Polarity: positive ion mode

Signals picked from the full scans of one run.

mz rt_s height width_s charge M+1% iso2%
245.986 114 9.1e0 5 - - -
241.154 114 2.9e1 11 1 21 -
213.117 114 1.0e1 7 - - -
170.043 115 5.0e1 3 - - -
130.968 116 3.1e1 11 - - -
169.013 116 4.4e1 4 - - -
123.050 116 1.2e1 4 - - -
116.071 116 9.1e0 3 - - -
145.934 117 1.0e1 3 - - -
462.245 118 1.8e1 4 - - -
133.106 118 3.7e1 3 - - -
229.154 119 2.7e1 4 - - -
114.975 119 1.4e1 2 - - -
129.101 120 9.1e0 3 - - -
154.997 120 2.0e1 6 - - -
143.955 120 1.2e1 3 - - -
308.093 121 1.1e1 5 - - -
330.165 121 9.1e0 3 - - -
186.959 121 1.5e1 5 - - -
122.028 122 1.0e1 4 - - -
116.070 122 2.7e1 4 - - -
102.091 125 2.2e1 15 - - -
158.002 125 1.1e1 7 - - -
142.966 125 8.1e0 3 - - -
229.162 125 1.7e1 5 - - -
184.061 127 1.8e1 3 - - -
316.162 128 1.4e1 3 - - -
100.510 128 7.1e0 7 - - -
123.046 130 1.3e1 3 - - -
478.119 131 9.1e0 4 - - -
145.050 131 1.0e1 3 - - -
110.019 133 7.1e0 3 - - -
169.014 133 8.1e0 2 - - -
117.932 134 7.1e0 4 - - -
111.022 135 1.8e1 13 - - -
112.964 135 7.5e0 6 - - -
306.042 135 1.2e1 3 - - -
275.114 135 1.2e1 3 - - -
412.051 135 9.0e0 3 - - -
186.964 136 1.6e1 3 - - -
239.106 136 1.4e1 3 - - -
139.022 137 1.1e1 5 - - -
169.970 137 8.1e0 4 - - -
147.075 138 8.1e0 3 - - -
185.983 138 9.5e0 4 - - -
181.064 138 7.5e0 2 - - -
538.123 139 5.5e1 4 - - -
141.057 139 1.2e1 4 - - -
100.510 139 8.1e0 5 - - -
115.968 139 7.1e0 5 - - -
189.126 140 3.4e1 3 - - -
182.970 140 1.0e1 4 - - -
113.966 140 5.5e1 39 - - -
142.960 140 7.1e0 4 - - -
405.083 141 9.1e0 2 - - -
158.004 142 1.4e1 3 - - -
112.959 143 9.3e0 5 - - -
217.155 144 3.9e1 2 - - -
201.013 144 1.0e1 5 - - -
186.958 146 3.5e1 8 - - -
169.972 147 8.1e0 5 - - -
118.088 148 7.1e0 3 - - -
141.959 148 5.6e1 5 - - -
114.973 148 1.4e1 6 - - -
142.959 150 1.1e1 6 - - -
116.067 150 1.1e1 3 - - -
111.990 151 9.1e0 4 - - -
169.976 152 7.1e0 4 - - -
103.056 153 4.1e1 2 - - -
149.060 153 3.5e1 4 - - -
179.065 155 2.5e1 3 - - -
154.993 155 1.6e1 7 - - -
158.000 155 1.1e1 4 - - -
145.932 156 1.5e1 4 - - -
338.105 156 2.0e1 7 - - -
112.014 156 8.1e0 4 - - -
100.509 156 7.1e0 18 - - -
111.023 157 2.2e1 10 - - -
115.965 157 1.3e1 5 - - -
368.098 157 3.9e1 2 - - -
182.960 158 1.0e1 4 - - -
185.985 158 9.6e0 7 - - -
308.091 159 4.6e1 3 - - -
422.171 159 3.9e1 4 - - -
371.011 159 1.7e1 3 - - -
123.045 160 1.4e1 4 - - -
130.006 161 7.1e0 5 - - -
128.953 162 4.3e1 35 - - -
422.162 163 4.4e1 4 - - -
184.100 163 1.3e1 4 - - -
115.965 165 1.1e1 6 - - -
247.126 165 1.3e1 2 - - -
114.968 165 1.3e1 3 - - -
117.935 165 1.1e1 7 - - -
145.932 166 1.5e1 5 - - -
112.014 166 8.1e0 4 - - -
142.965 167 7.1e0 5 - - -
516.234 168 1.3e1 4 - - -
110.022 169 9.1e0 8 - - -
115.963 170 1.3e1 12 - - -
